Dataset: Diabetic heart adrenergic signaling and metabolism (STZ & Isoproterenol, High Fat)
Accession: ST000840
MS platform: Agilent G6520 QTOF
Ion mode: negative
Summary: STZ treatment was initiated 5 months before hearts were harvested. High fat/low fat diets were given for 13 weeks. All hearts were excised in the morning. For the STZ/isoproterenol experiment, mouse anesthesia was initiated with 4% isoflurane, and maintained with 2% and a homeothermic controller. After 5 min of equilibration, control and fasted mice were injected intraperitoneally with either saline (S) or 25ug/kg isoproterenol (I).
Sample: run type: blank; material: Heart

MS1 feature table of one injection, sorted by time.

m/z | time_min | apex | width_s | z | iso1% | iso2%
387.008 | 11.01 | 2.6e3 | 18 | - | - | -
492.887 | 11.01 | 2.3e3 | 16 | - | - | -
574.725 | 11.01 | 2.2e3 | 39 | - | - | -
276.977 | 11.01 | 2.2e3 | 5 | - | - | -
965.970 | 11.01 | 2.1e3 | 12 | - | - | -
358.902 | 11.01 | 1.9e3 | 7 | - | - | -
382.937 | 11.01 | 1.9e3 | 6 | - | - | -
209.960 | 11.01 | 1.8e3 | 11 | - | - | -
356.915 | 11.01 | 1.7e3 | 6 | - | - | -
126.994 | 11.01 | 1.7e3 | 12 | - | - | -
680.685 | 11.01 | 1.7e3 | 8 | - | - | -
464.863 | 11.01 | 1.7e3 | 4 | - | - | -
583.809 | 11.01 | 1.7e3 | 7 | - | - | -
546.937 | 11.01 | 1.6e3 | 5 | - | - | -
512.859 | 11.01 | 1.5e3 | 4 | - | - | -
382.878 | 11.01 | 1.5e3 | 8 | - | - | -
314.992 | 11.01 | 1.5e3 | 9 | - | - | -
689.770 | 11.01 | 1.4e3 | 7 | - | - | -
447.920 | 11.01 | 1.4e3 | 6 | - | - | -
682.679 | 11.01 | 1.4e3 | 8 | - | - | -
231.056 | 11.02 | 5.2e3 | 6 | - | - | -
298.961 | 11.02 | 5.0e3 | 7 | - | - | -
313.926 | 11.02 | 3.0e3 | 10 | - | - | -
419.887 | 11.02 | 2.4e3 | 9 | - | - | -
492.968 | 11.02 | 2.0e3 | 8 | - | - | -
737.774 | 11.02 | 1.9e3 | 9 | - | - | -
525.850 | 11.02 | 1.7e3 | 10 | - | - | -
464.940 | 11.02 | 1.6e3 | 8 | - | - | -
486.918 | 11.02 | 1.6e3 | 6 | - | - | -
210.027 | 11.04 | 5.2e3 | 9 | - | - | -
232.009 | 11.04 | 5.0e3 | 9 | - | - | -
279.049 | 11.04 | 4.5e3 | 8 | - | - | -
295.960 | 11.04 | 3.3e3 | 9 | - | - | -
353.921 | 11.04 | 2.5e3 | 9 | - | - | -
679.812 | 11.04 | 1.8e3 | 7 | - | - | -
631.810 | 11.04 | 1.8e3 | 8 | - | - | -
624.731 | 11.04 | 1.6e3 | 5 | - | - | -
271.999 | 11.04 | 1.5e3 | 9 | - | - | -
517.834 | 11.04 | 1.5e3 | 9 | - | - | -
323.003 | 11.04 | 1.4e3 | 6 | - | - | -
361.930 | 11.06 | 3.9e3 | 9 | - | - | -
190.001 | 11.06 | 3.2e3 | 11 | - | - | -
467.891 | 11.06 | 2.5e3 | 9 | - | - | -
401.921 | 11.06 | 2.5e3 | 8 | - | - | -
314.006 | 11.06 | 2.0e3 | 7 | - | - | -
459.882 | 11.06 | 1.9e3 | 11 | - | - | -
785.777 | 11.06 | 1.6e3 | 9 | - | - | -
337.969 | 11.06 | 1.6e3 | 7 | - | - | -
671.800 | 11.06 | 1.5e3 | 8 | - | - | -
565.838 | 11.06 | 1.5e3 | 6 | - | - | -
264.914 | 11.06 | 1.3e3 | 14 | - | - | -
133.042 | 11.07 | 2.0e3 | 11 | - | - | -
573.852 | 11.07 | 1.8e3 | 7 | - | - | -
306.921 | 11.07 | 1.5e3 | 27 | - | - | -
330.883 | 11.07 | 1.3e3 | 6 | - | - | -
410.970 | 11.09 | 5.4e3 | 22 | - | - | -
345.000 | 11.09 | 4.6e3 | 23 | - | - | -
222.924 | 11.09 | 3.8e3 | 49 | - | - | -
728.691 | 11.09 | 3.2e3 | 41 | - | - | -
410.882 | 11.09 | 2.7e3 | 24 | - | - | -
118.962 | 11.09 | 2.4e3 | 38 | - | - | -
891.732 | 11.09 | 2.0e3 | 8 | - | - | -
516.836 | 11.09 | 1.8e3 | 14 | - | - | -
532.955 | 11.09 | 1.7e3 | 15 | - | - | -
540.886 | 11.09 | 1.7e3 | 19 | - | - | -
426.998 | 11.09 | 1.5e3 | 21 | - | - | -
262.918 | 11.11 | 4.0e3 | 21 | - | - | -
262.998 | 11.11 | 2.5e3 | 19 | - | - | -
386.842 | 11.11 | 1.5e3 | 32 | - | - | -
426.916 | 11.11 | 1.4e3 | 16 | - | - | -
450.960 | 11.12 | 3.2e3 | 21 | - | - | -
540.805 | 11.12 | 3.1e3 | 29 | - | - | -
516.929 | 11.12 | 2.3e3 | 19 | - | - | -
450.872 | 11.12 | 2.2e3 | 30 | - | - | -
492.803 | 11.12 | 1.4e3 | 35 | - | - | -
458.884 | 11.14 | 3.7e3 | 26 | - | - | -
304.924 | 11.14 | 3.7e3 | 23 | - | - | -
482.852 | 11.14 | 3.5e3 | 33 | - | - | -
474.919 | 11.14 | 2.8e3 | 24 | - | - | -
344.917 | 11.14 | 2.4e3 | 24 | - | - | -
498.877 | 11.14 | 2.0e3 | 13 | - | - | -
940.616 | 11.14 | 1.4e3 | 30 | - | - | -
564.772 | 11.16 | 6.1e3 | 41 | - | - | -
392.917 | 11.16 | 5.2e3 | 30 | - | - | -
434.929 | 11.16 | 4.9e3 | 20 | - | - | -
652.766 | 11.16 | 4.2e3 | 34 | - | - | -
1046.574 | 11.16 | 3.2e3 | 30 | 1 | 28 | 78
834.653 | 11.16 | 2.5e3 | 42 | - | - | -
566.767 | 11.16 | 2.4e3 | 38 | - | - | -
588.812 | 11.16 | 2.0e3 | 32 | - | - | -
628.793 | 11.16 | 1.6e3 | 12 | - | - | -
370.875 | 11.16 | 1.5e3 | 8 | - | - | -
604.763 | 11.17 | 4.5e3 | 39 | - | - | -
516.769 | 11.17 | 4.2e3 | 52 | - | - | -
776.694 | 11.17 | 3.6e3 | 30 | 1 | 23 | 48
368.877 | 11.17 | 3.4e3 | 46 | - | - | -
864.687 | 11.17 | 3.2e3 | 25 | - | - | -
556.764 | 11.17 | 2.9e3 | 40 | - | - | -
1152.535 | 11.17 | 2.7e3 | 31 | - | - | -
662.723 | 11.17 | 2.4e3 | 41 | - | - | -
474.837 | 11.17 | 2.3e3 | 21 | - | - | -
836.648 | 11.17 | 1.9e3 | 34 | - | - | -
922.644 | 11.17 | 1.8e3 | 34 | - | - | -
558.758 | 11.17 | 1.8e3 | 45 | - | - | -
646.766 | 11.17 | 1.8e3 | 25 | - | - | -
436.847 | 11.17 | 1.4e3 | 33 | - | - | -
328.886 | 11.19 | 4.4e3 | 37 | - | - | -
622.731 | 11.19 | 2.6e3 | 41 | - | - | -
882.656 | 11.19 | 2.3e3 | 33 | - | - | -
562.780 | 11.19 | 2.1e3 | 55 | - | - | -
522.838 | 11.19 | 1.7e3 | 19 | - | - | -
173.016 | 11.19 | 1.7e3 | 12 | - | - | -
970.646 | 11.19 | 1.6e3 | 29 | - | - | -
367.868 | 11.19 | 1.5e3 | 34 | - | - | -
416.880 | 11.21 | 4.6e3 | 27 | - | - | -
434.846 | 11.21 | 4.2e3 | 39 | - | - | -
758.726 | 11.21 | 3.9e3 | 32 | - | - | -
670.733 | 11.21 | 3.1e3 | 36 | - | - | -
1154.532 | 11.21 | 2.0e3 | 24 | - | - | -
818.681 | 11.21 | 1.9e3 | 29 | - | - | -
624.727 | 11.21 | 1.7e3 | 34 | - | - | -
522.830 | 11.21 | 1.5e3 | 17 | - | - | -
224.922 | 11.21 | 1.5e3 | 32 | - | - | -
874.645 | 11.21 | 1.4e3 | 26 | - | - | -
930.658 | 11.22 | 5.3e3 | 28 | - | - | -
816.684 | 11.22 | 4.2e3 | 32 | - | - | -
412.803 | 11.22 | 3.4e3 | 49 | - | - | -
500.800 | 11.22 | 2.7e3 | 36 | - | - | -
1028.607 | 11.22 | 2.2e3 | 30 | - | - | -
664.718 | 11.22 | 1.6e3 | 41 | - | - | -
1134.569 | 11.22 | 1.5e3 | 28 | - | - | -
710.723 | 11.24 | 4.3e3 | 38 | - | - | -
518.765 | 11.24 | 2.6e3 | 47 | - | - | -
606.762 | 11.24 | 2.2e3 | 39 | - | - | -
988.619 | 11.24 | 1.4e3 | 29 | - | - | -
825.697 | 11.24 | 1.3e3 | 19 | - | - | -
498.803 | 11.26 | 6.0e3 | 44 | - | - | -
346.834 | 11.26 | 2.5e3 | 53 | - | - | -
99.000 | 11.26 | 2.2e3 | 54 | - | - | -
712.722 | 11.26 | 1.8e3 | 35 | - | - | -
672.729 | 11.26 | 1.4e3 | 35 | - | - | -
508.764 | 11.26 | 1.4e3 | 13 | - | - | -
450.799 | 11.27 | 4.6e3 | 44 | - | - | -
354.845 | 11.27 | 4.1e3 | 49 | - | - | -
347.872 | 11.29 | 2.0e3 | 34 | - | - | -
247.973 | 11.29 | 1.8e3 | 11 | - | - | -
892.599 | 11.29 | 1.4e3 | 29 | 1 | 46 | -
410.806 | 11.31 | 5.2e3 | 59 | - | - | -
768.685 | 11.31 | 1.6e3 | 35 | - | - | -
268.912 | 11.32 | 4.4e3 | 48 | - | - | -
198.955 | 11.32 | 3.0e3 | 63 | - | - | -
240.871 | 11.32 | 2.0e3 | 59 | - | - | -
452.796 | 11.34 | 2.9e3 | 50 | - | - | -
330.884 | 11.34 | 1.7e3 | 25 | - | - | -
344.837 | 11.36 | 3.9e3 | 50 | - | - | -
164.969 | 11.36 | 3.7e3 | 64 | - | - | -
105.013 | 11.37 | 4.7e3 | 26 | - | - | -
262.917 | 11.37 | 3.1e3 | 20 | - | - | -
180.918 | 11.39 | 5.9e3 | 59 | - | - | -
460.806 | 11.39 | 3.5e3 | 40 | - | - | -
283.251 | 11.39 | 2.1e3 | 68 | - | - | -
203.027 | 11.39 | 1.9e3 | 21 | - | - | -
248.883 | 11.41 | 5.1e3 | 59 | - | - | -
394.837 | 11.42 | 3.7e3 | 46 | - | - | -
306.841 | 11.42 | 2.9e3 | 58 | - | - | -
182.914 | 11.42 | 2.2e3 | 66 | - | - | -
402.795 | 11.42 | 1.6e3 | 40 | - | - | -
162.951 | 11.44 | 6.1e3 | 56 | - | - | -
288.875 | 11.44 | 3.8e3 | 52 | - | - | -
156.948 | 11.44 | 1.7e3 | 26 | - | - | -
176.974 | 11.46 | 5.2e3 | 87 | - | - | -
364.800 | 11.54 | 1.6e3 | 42 | - | - | -
522.803 | 11.57 | 1.8e3 | 4 | - | - | -
189.932 | 11.59 | 1.4e3 | 56 | - | - | -
726.698 | 11.62 | 1.5e3 | 57 | - | - | -
826.426 | 11.64 | 1.7e3 | 24 | 1 | 47 | -
238.874 | 11.65 | 2.9e3 | 61 | - | - | -
231.053 | 11.65 | 1.7e3 | 6 | - | - | -
304.844 | 11.67 | 4.7e3 | 71 | - | - | -
195.076 | 11.69 | 2.6e3 | 28 | - | - | -
231.051 | 11.69 | 1.6e3 | 25 | - | - | -
156.948 | 11.70 | 1.5e3 | 7 | - | - | -
178.049 | 11.72 | 1.9e3 | 26 | - | - | -
620.739 | 11.72 | 1.4e3 | 59 | - | - | -
262.926 | 11.74 | 2.8e3 | 9 | - | - | -
580.747 | 11.75 | 2.2e3 | 30 | - | - | -
514.776 | 11.75 | 2.1e3 | 56 | - | - | -
468.765 | 11.75 | 2.1e3 | 66 | - | - | -
840.675 | 11.75 | 1.9e3 | 54 | - | - | -
734.714 | 11.75 | 1.4e3 | 50 | - | - | -
131.075 | 11.77 | 3.7e3 | 30 | - | - | -
426.786 | 11.77 | 1.9e3 | 5 | - | - | -
108.014 | 11.77 | 1.5e3 | 19 | - | - | -
522.787 | 11.80 | 2.3e3 | 30 | - | - | -
156.999 | 11.80 | 1.5e3 | 7 | - | - | -
744.667 | 11.80 | 1.4e3 | 37 | - | - | -
456.817 | 11.82 | 2.7e3 | 64 | - | - | -
408.818 | 11.84 | 3.4e3 | 41 | - | - | -
474.784 | 11.85 | 3.0e3 | 34 | - | - | -
362.803 | 11.85 | 1.6e3 | 50 | - | - | -
